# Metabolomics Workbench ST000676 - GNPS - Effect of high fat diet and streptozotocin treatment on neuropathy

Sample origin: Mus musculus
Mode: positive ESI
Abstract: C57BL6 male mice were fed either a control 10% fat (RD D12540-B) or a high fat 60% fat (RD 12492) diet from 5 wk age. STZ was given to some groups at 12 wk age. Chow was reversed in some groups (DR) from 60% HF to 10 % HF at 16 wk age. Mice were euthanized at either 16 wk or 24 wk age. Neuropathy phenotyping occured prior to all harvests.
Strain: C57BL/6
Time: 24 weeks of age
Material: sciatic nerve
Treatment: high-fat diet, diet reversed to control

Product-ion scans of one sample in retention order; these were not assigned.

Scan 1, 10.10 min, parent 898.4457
mz,intensity
261.2202,4
263.2347,5
337.2722,4
339.2879,4
574.4887,4
575.4979,7
576.5067,9
577.5096,5
597.4868,18
598.4913,47
599.4999,87
600.5062,91
601.5136,100
602.5217,50
603.5261,32
625.5090,4
626.5206,6
627.5279,5
863.7406,10
880.7469,30
881.7521,84
895.9037,4

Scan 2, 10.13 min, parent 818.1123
mz,intensity
184.0726,100
185.0779,13
518.5321,3
519.4438,9
521.4532,10
545.4459,4
547.4803,10
549.4807,3
551.5079,4
573.4910,2
575.4970,6
633.5621,12
633.6004,7
760.5851,5
799.7020,5
800.7709,6
800.8479,3

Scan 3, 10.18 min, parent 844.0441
mz,intensity
125.0043,3
184.0733,100
546.4625,2
547.4866,2
549.4989,11
571.4576,2
572.4669,5
573.4858,23
599.5110,5
601.5187,4
659.5865,20
659.6058,6
659.6256,4
659.6511,4
827.7091,16

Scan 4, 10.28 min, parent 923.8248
mz,intensity
293.2262,5
294.2299,3
311.2363,10
312.2408,6
313.2705,7
314.2711,3
339.2884,4
575.5026,21
576.5062,33
577.5179,75
578.5208,100
601.5170,4
602.5206,8
623.5024,20
624.5060,40
625.5170,4
626.5211,8
649.5176,21
650.5220,47
652.5327,3
906.7620,41
920.8400,5

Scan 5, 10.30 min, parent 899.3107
mz,intensity
261.2216,4
263.2373,5
265.2529,3
337.2745,3
339.2896,6
575.5029,11
576.5076,5
577.5186,5
597.4868,5
599.5018,96
600.5063,38
601.5165,100
602.5211,38
603.5332,36
604.5381,16
625.5188,10
626.5228,5
627.5345,4
863.7485,4
864.7534,6
881.7590,37
882.7616,38

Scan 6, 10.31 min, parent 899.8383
mz,intensity
261.2207,7
263.2367,7
339.2896,8
340.2932,5
575.5040,10
576.5059,22
577.5179,7
578.5220,11
597.4882,5
598.4903,10
599.5012,63
600.5044,81
601.5164,65
602.5195,84
603.5347,32
604.5350,45
625.5181,9
626.5214,22
628.5380,7
864.7515,20
882.7600,100
896.9172,8

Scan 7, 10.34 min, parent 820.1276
mz,intensity
184.0710,73
521.4487,42
521.4758,22
523.4747,58
547.4535,56
547.4758,92
548.4975,22
549.4744,96
549.5032,100
575.4956,15
575.5159,38
603.5427,16
634.5713,24
802.8011,27
802.8273,18
803.6854,27

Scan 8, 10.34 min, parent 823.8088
mz,intensity
239.2359,3
522.4580,3
523.4706,38
524.4741,55
549.4857,75
550.4889,100
551.5004,35
552.5048,58
577.5175,36
578.5204,67
806.7289,5
821.1250,3

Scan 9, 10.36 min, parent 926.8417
mz,intensity
287.2364,6
339.2879,8
340.2909,9
576.5045,10
577.5111,17
578.5217,21
579.5245,18
601.5134,26
602.5209,23
603.5288,45
604.5367,68
605.5396,66
625.5174,16
626.5201,54
627.5276,84
628.5329,15
629.5436,35
652.5396,21
653.5399,28
891.7706,9
909.7807,100
923.8455,7

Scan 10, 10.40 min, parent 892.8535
mz,intensity
59.0632,12
88.1130,38
184.0727,8
549.4991,10
550.4878,24
552.5070,28
575.4897,10
575.5084,15
576.4913,27
577.5408,15
578.5187,26
601.5058,19
601.5311,17
604.5506,8
619.5123,18
827.6591,22
832.7595,21
833.6183,15
853.7119,9
853.7511,6
857.7623,18
892.8547,100

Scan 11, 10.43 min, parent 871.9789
mz,intensity
184.0716,100
185.0768,6
573.4830,17
574.4968,11
575.5048,13
576.5159,4
599.5021,7
600.4903,5
601.5185,16
603.5322,4
686.6130,12
687.6190,8
854.7469,7
855.7280,16
868.9489,4

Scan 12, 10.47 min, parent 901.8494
mz,intensity
263.2362,9
264.2401,5
265.2518,7
266.2554,3
339.2886,9
340.2924,6
576.5057,5
577.5175,3
578.5211,7
599.5013,16
600.5046,25
601.5143,94
602.5180,100
603.5306,64
604.5333,75
605.5557,3
606.5444,6
627.5330,4
628.5367,11
866.7656,16
884.7733,77
898.9263,9

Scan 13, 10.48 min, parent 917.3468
mz,intensity
611.8785,5
612.8836,56
613.8903,33
614.8923,3
617.5403,1
917.3457,100

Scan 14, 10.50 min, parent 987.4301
mz,intensity
88.1132,7
102.1282,21
103.1318,4
116.1439,2
853.7192,4
872.6968,2
872.7170,4
900.7419,6
905.7564,100
929.7726,4
987.4218,59

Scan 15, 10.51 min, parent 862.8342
mz,intensity
263.2365,3
265.2524,3
549.4860,7
561.4863,9
563.5013,100
565.5177,50
575.5018,67
577.5173,73
589.5170,98
591.5322,28
603.5338,47
617.5484,3
845.7595,10
860.0245,4

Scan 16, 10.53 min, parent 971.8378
mz,intensity
88.1129,100
89.1154,10
602.5152,3
906.6426,4

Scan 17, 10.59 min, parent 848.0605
mz,intensity
184.0762,40
548.4833,43
548.5106,13
549.4660,17
549.4904,39
549.5069,13
550.4714,13
550.4941,56
573.4750,35
574.4854,80
575.5030,35
575.5228,35
575.5430,13
576.4783,11
576.5123,100
577.5151,18
601.5286,41
603.5217,23
662.5988,33
662.6166,38
760.5693,41
830.7346,27

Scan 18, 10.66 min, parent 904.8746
mz,intensity
265.2518,5
266.2561,4
339.2892,3
340.2924,3
341.2994,2
576.5056,4
577.5118,4
578.5219,3
579.5246,3
601.5185,16
602.5209,40
603.5289,68
604.5347,100
605.5386,93
606.5523,37
607.5530,35
630.5535,5
631.5564,7
869.7853,4
887.7957,35
901.9338,6

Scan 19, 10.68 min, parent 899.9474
mz,intensity
184.0717,7
578.5139,3
599.5009,33
600.5020,69
601.5145,69
602.5187,100
603.5334,12
604.5344,8
864.7424,4
882.7609,45

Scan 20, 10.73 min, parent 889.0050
mz,intensity
575.5035,16
587.5045,7
588.5323,3
589.5168,100
590.5575,4
591.5344,38
601.5140,28
602.5179,2
603.5301,44
604.5416,2
605.5430,3
606.5523,3
615.5291,15
617.5530,6
871.7749,10

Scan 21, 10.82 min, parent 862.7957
mz,intensity
562.5206,2
563.5162,19
564.5427,5
565.5432,10
575.5074,2
577.5199,15
578.5222,20
579.5343,6
580.5336,14
580.5605,4
588.5261,2
589.5221,8
591.5536,2
602.5396,1
603.5357,6
605.5317,5
605.5550,6
606.5545,18
677.6462,3
844.8174,2
845.7928,5
862.7900,100

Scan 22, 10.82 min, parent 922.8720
mz,intensity
59.0622,2
88.1138,10
184.0758,2
577.5229,10
578.5190,8
579.5309,2
580.5316,5
599.5072,2
601.5267,4
603.5338,2
605.5469,3
606.5620,6
617.5514,3
623.5043,2
625.5355,2
640.5180,2
649.5283,2
862.8036,4
863.6534,2
905.7582,2
905.7923,2
922.8672,100

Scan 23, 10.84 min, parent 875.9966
mz,intensity
184.0722,4
265.2509,2
575.5019,47
576.5052,100
577.5184,43
578.5221,60
601.5154,31
602.5210,72
603.5299,26
604.5370,28
689.6436,2
690.6366,25
858.7646,18

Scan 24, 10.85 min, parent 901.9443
mz,intensity
184.0722,7
601.5165,53
602.5212,100
603.5331,35
604.5366,50
884.7784,20

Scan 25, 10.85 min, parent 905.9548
mz,intensity
265.2517,6
266.2555,3
339.2888,3
341.3051,3
576.5068,3
577.5179,14
578.5206,21
603.5312,59
604.5353,79
605.5466,79
606.5499,100
607.5729,19
607.9725,2
608.1690,7
608.5610,19
631.5645,12
632.5677,24
888.8090,23
902.9464,7

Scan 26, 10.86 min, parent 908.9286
mz,intensity
578.5155,2
579.5248,4
580.5280,4
581.5310,2
603.5311,4
604.5353,19
605.5422,51
606.5459,85
607.5530,100
608.5591,91
609.5628,59
610.5774,3
611.5779,2
633.5736,3
634.5776,5
635.5817,4
891.8198,8
905.9423,3

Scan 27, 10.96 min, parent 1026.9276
mz,intensity
88.1123,6
140.0672,1
601.5336,1
604.5634,1
619.5481,1
634.9494,1
842.7646,1
868.7798,2
881.7397,1
892.8393,3
908.7808,1
910.8051,1
924.7959,2
924.8337,1
925.7984,3
925.8315,2
944.8129,1
944.8483,1
966.7657,1
1009.7061,1
1023.6422,1
1026.9388,100

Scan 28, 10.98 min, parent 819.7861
mz,intensity
184.0717,10
519.4409,8
519.5178,8
520.5183,15
522.5336,9
537.5196,58
546.4561,6
546.5203,9
547.5367,6
548.4725,14
548.5430,15
551.4988,7
560.5681,5
563.5359,100
565.5551,8
574.5048,7
577.5118,9
591.5746,5
634.5741,11
732.5320,6
732.5819,7
761.5825,21

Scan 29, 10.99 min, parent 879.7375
mz,intensity
575.5009,3
577.5161,54
578.5201,99
579.5279,59
580.5333,81
597.4828,6
599.4966,3
604.5375,7
605.5439,53
606.5502,100
623.5003,4
862.7834,3
876.9932,3

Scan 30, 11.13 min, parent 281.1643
mz,intensity
121.0281,4
122.0315,4
123.0318,2
149.0223,58
150.0259,79
151.0276,100
205.0897,3
206.0873,9
207.0921,16
281.1659,21

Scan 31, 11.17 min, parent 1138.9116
mz,intensity
459.2453,3
502.2888,33
752.5574,25
856.7521,1
882.7675,1
1138.9111,100

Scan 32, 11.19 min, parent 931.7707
mz,intensity
59.0635,4
602.5259,4
603.5312,22
603.5628,4
604.5339,65
605.5419,4
606.5586,5
629.5585,3
630.5522,12
631.5623,50
632.5680,100
634.5815,8
844.6751,4
873.7117,29
914.8196,13

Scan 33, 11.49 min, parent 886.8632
mz,intensity
184.0727,12
263.2329,2
561.5593,2
585.5526,3
587.5073,13
587.5744,70
589.5200,12
589.5897,100
591.5168,2
599.5027,3
601.5200,15
603.5330,4
604.5369,5
615.6177,3
828.6776,2
851.8251,2
869.7132,2
869.7608,6
869.8308,16

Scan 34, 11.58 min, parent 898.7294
mz,intensity
263.2370,2
577.5172,3
599.5021,72
601.5180,100
603.5342,8
863.7484,4
881.7579,41
895.9094,2

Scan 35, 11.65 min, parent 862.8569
mz,intensity
519.5141,1
533.5289,3
535.5451,2
547.5439,1
561.5610,5
563.5059,4
563.5756,54
575.5048,1
575.5800,2
577.5190,3
589.5187,3
589.5893,48
591.6058,10
603.5327,1
845.8283,3
862.8569,100

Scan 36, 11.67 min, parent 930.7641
mz,intensity
184.0731,4
601.5248,3
602.5165,3
603.5322,57
604.5504,2
605.5495,5
629.5500,13
630.5541,8
631.5621,100
633.5752,9
872.7088,49
913.7959,3
913.8251,6

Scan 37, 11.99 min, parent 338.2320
mz,intensity
55.0595,3
59.0625,100
60.0655,14
60.0830,38
88.1115,8
97.0644,3
135.1175,3
149.0203,8
205.0863,5
246.1865,4
255.1381,3
256.2628,5
278.1578,3
279.1503,3
279.1630,7
280.0935,3
303.2307,5
303.3054,9
321.1784,4
321.2311,4
321.2812,3
321.3155,17

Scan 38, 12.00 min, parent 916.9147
mz,intensity
59.0624,16
561.5597,16
573.5631,10
575.5784,11
587.5766,5
589.5925,13
601.5143,11
603.5325,41
617.5507,70
617.6199,100
619.5603,11
619.6392,6
631.6387,11
645.6567,37
829.5633,19
834.6661,6
858.6867,14
899.8082,15
899.8754,7
